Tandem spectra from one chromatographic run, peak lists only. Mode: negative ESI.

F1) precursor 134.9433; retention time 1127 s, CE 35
strong (>30%): 59.013 60.946 65.928 70.101 72.049 80.881

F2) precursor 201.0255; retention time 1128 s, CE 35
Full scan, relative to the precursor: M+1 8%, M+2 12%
strong (>30%): 59.014 173.554
medium (5-30%): 61.435 79.643 83.535 87.623 126.225 140.574 181.191

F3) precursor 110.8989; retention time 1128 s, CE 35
strong (>30%): 63.283 66.511 108.064

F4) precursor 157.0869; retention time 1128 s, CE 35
strong (>30%): 59.014

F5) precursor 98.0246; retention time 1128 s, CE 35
strong (>30%): 55.242 60.181 73.330 80.549

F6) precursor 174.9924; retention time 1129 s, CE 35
strong (>30%): 59.013 71.276
medium (5-30%): 53.027 64.393 69.758 69.865 72.166 72.245 95.621 125.265 133.970 140.749

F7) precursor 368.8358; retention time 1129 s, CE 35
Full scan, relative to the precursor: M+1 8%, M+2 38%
strong (>30%): 52.108 53.261 53.705 62.421 66.450 74.115 80.609 102.829 108.770 132.946 138.692 164.068 174.195 201.608

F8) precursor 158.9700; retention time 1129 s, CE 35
strong (>30%): 59.013
medium (5-30%): 61.018
weak (<5%): 60.017

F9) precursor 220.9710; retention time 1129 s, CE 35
strong (>30%): 59.013 150.001 166.983

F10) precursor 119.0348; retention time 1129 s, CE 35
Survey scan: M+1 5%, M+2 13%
strong (>30%): 59.014

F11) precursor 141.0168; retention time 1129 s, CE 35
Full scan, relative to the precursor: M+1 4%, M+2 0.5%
strong (>30%): 59.014

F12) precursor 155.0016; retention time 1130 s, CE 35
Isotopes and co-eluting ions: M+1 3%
strong (>30%): 59.014
weak (<5%): 76.970

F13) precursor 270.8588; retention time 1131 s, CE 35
strong (>30%): 59.013 82.047 135.876 138.080 139.892 155.127 170.988 175.108 251.226

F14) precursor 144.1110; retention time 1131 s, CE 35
strong (>30%): 51.496 51.619 67.479 71.370 86.031 101.330 122.166 131.714 133.067 140.855

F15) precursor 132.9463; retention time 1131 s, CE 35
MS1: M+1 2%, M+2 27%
strong (>30%): 59.013
medium (5-30%): 72.916 72.918 115.003

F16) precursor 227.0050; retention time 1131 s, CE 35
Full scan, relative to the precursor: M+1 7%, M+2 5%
strong (>30%): 59.014
medium (5-30%): 148.973 166.983
weak (<5%): 194.084

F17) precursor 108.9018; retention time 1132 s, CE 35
strong (>30%): 50.037 53.072 64.900 80.983 84.998

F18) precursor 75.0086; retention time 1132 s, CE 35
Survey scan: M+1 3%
strong (>30%): 51.537 54.825 75.008

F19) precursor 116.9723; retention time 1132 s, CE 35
strong (>30%): 59.013 73.029
medium (5-30%): 75.008 110.923

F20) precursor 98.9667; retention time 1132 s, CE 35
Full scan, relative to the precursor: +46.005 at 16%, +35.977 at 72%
strong (>30%): 59.013 60.993
medium (5-30%): 60.017 62.011

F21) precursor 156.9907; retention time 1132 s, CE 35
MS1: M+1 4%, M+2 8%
strong (>30%): 59.014

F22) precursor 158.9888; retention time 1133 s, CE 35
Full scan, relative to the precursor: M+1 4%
strong (>30%): 59.014
medium (5-30%): 61.018
weak (<5%): 60.017

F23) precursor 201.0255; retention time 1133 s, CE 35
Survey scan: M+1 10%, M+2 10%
strong (>30%): 59.014
medium (5-30%): 68.910 71.075 165.138

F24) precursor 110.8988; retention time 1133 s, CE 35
strong (>30%): 55.219 57.621 58.823 60.447 84.687 87.299

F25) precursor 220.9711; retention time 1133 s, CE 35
strong (>30%): 59.013 64.902 64.931 85.981 125.020 179.095 200.921 205.123

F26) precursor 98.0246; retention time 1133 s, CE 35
strong (>30%): 52.805 54.919 58.443 73.254 98.024

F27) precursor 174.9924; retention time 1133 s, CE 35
strong (>30%): 59.014
medium (5-30%): 53.790 60.329 106.338 111.828 125.599 129.970 132.981 149.535

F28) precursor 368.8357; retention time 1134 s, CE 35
strong (>30%): 138.020 157.126 207.773 244.862 271.030 284.748 285.977

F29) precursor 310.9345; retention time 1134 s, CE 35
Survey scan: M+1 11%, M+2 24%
strong (>30%): 59.013 150.001
medium (5-30%): 127.962 149.976 150.014 285.158

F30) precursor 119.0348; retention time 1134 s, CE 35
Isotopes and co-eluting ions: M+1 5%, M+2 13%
strong (>30%): 59.014

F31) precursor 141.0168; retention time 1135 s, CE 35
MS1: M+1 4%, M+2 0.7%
strong (>30%): 59.014

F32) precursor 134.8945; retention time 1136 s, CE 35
strong (>30%): 59.013 134.894
medium (5-30%): 81.104

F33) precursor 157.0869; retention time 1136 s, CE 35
strong (>30%): 59.014

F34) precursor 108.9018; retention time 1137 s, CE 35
strong (>30%): 62.060 71.555 75.205 87.167 91.743 93.333 94.158 95.944

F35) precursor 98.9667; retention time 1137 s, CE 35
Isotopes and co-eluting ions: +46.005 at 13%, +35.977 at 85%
strong (>30%): 54.877 60.993 62.463
medium (5-30%): 57.551 93.453

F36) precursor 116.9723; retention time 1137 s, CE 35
strong (>30%): 59.013 73.029 75.008 99.925

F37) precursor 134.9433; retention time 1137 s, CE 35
strong (>30%): 51.082 54.079 59.013 97.986 99.925

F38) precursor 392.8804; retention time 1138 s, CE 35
strong (>30%): 59.013 156.990
medium (5-30%): 84.868 92.971 149.979 150.016 158.203 229.102 268.975

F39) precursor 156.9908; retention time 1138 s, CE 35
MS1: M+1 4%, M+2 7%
strong (>30%): 59.014

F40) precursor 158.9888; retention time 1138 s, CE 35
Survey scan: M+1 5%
strong (>30%): 59.014
weak (<5%): 61.018

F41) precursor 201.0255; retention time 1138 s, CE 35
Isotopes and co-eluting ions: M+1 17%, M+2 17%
strong (>30%): 59.014
medium (5-30%): 62.973 119.882 127.828 129.047 156.832 182.077 196.027 198.876

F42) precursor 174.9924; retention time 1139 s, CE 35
strong (>30%): 59.013
medium (5-30%): 53.718 68.389 84.801 88.835 122.811 125.534 126.406 134.556

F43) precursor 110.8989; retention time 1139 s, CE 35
strong (>30%): 54.948 98.880

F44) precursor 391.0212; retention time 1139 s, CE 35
strong (>30%): 59.014
medium (5-30%): 71.922 106.871 346.827 379.419

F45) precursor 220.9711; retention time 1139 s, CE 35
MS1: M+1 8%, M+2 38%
strong (>30%): 59.013 75.108 166.983

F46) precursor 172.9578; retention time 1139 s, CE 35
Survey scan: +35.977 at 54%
strong (>30%): 154.947
medium (5-30%): 55.744 57.150 62.864 76.757 89.254 94.255 142.065

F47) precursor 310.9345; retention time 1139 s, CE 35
strong (>30%): 59.013 88.057 150.010 156.865 156.991

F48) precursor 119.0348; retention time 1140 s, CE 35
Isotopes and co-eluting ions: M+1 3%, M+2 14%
strong (>30%): 59.014

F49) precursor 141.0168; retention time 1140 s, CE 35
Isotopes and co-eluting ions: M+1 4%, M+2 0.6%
strong (>30%): 59.014

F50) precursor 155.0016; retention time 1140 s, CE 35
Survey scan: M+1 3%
strong (>30%): 59.014

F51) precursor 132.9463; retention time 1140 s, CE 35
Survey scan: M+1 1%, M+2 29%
strong (>30%): 59.014
medium (5-30%): 57.931 62.491 70.224 74.786 97.867

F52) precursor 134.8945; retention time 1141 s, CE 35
strong (>30%): 59.013 107.036 134.894

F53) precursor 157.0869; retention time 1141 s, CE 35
strong (>30%): 59.014

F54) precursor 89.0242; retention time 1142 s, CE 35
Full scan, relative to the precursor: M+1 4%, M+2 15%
strong (>30%): 50.128 52.733 74.310 85.384 89.024

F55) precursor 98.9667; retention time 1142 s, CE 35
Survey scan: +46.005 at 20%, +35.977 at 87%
strong (>30%): 60.993
medium (5-30%): 52.200 53.909 58.431 62.896 63.657 69.733 84.851 90.310

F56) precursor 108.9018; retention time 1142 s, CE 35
strong (>30%): 64.597 68.904 69.718 70.116 71.458 75.340 83.682 83.785 86.676 88.058

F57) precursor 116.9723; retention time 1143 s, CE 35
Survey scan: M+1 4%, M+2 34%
strong (>30%): 59.013 73.029 99.925 104.116
medium (5-30%): 50.033 59.063 75.008

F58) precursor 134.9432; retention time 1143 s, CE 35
strong (>30%): 59.013 64.046 99.925

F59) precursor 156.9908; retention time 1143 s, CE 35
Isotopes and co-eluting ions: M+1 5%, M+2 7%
strong (>30%): 59.014

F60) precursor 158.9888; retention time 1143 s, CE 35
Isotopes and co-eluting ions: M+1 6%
strong (>30%): 59.014
weak (<5%): 61.018

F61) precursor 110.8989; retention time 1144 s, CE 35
strong (>30%): 54.584 63.991 71.622 76.420 108.170

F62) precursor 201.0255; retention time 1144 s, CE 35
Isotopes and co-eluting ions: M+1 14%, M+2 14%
strong (>30%): 59.014
medium (5-30%): 88.936 92.935 107.132 130.042 136.896 151.101 183.896

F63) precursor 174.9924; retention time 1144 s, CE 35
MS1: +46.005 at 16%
strong (>30%): 59.014
medium (5-30%): 64.684 69.462 73.164 84.241 105.519 110.956 140.315 163.446

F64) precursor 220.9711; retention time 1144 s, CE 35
strong (>30%): 59.013 97.961 166.983

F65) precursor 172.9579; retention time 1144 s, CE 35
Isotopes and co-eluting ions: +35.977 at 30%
strong (>30%): 59.013 79.926 96.038 145.142 154.947 161.194

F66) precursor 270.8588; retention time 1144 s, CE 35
strong (>30%): 59.014 72.043 105.095 155.049

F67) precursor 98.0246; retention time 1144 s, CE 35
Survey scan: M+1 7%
strong (>30%): 60.993 79.672 88.605 94.325 96.317 98.024

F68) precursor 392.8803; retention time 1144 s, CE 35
strong (>30%): 52.029 59.013 63.998 90.032 156.991 182.046 295.762 355.811 376.040

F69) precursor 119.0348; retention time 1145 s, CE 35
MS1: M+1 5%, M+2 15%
strong (>30%): 59.014

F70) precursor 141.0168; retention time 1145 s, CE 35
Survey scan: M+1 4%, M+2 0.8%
strong (>30%): 59.014

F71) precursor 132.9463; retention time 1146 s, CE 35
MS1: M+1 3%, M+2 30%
strong (>30%): 59.014
medium (5-30%): 71.161 71.829 78.720 81.091 82.478 88.293 90.769 90.998 102.670 106.815 116.414

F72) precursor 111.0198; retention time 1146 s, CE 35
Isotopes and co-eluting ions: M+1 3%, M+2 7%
strong (>30%): 51.064 56.053 56.957 83.881 111.020

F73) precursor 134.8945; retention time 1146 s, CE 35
strong (>30%): 59.013 62.971 79.952 134.894

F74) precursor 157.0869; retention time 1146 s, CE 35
strong (>30%): 59.014

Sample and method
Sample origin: Vibrio cholerae
Mass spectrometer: Thermo Fusion Orbitrap
Study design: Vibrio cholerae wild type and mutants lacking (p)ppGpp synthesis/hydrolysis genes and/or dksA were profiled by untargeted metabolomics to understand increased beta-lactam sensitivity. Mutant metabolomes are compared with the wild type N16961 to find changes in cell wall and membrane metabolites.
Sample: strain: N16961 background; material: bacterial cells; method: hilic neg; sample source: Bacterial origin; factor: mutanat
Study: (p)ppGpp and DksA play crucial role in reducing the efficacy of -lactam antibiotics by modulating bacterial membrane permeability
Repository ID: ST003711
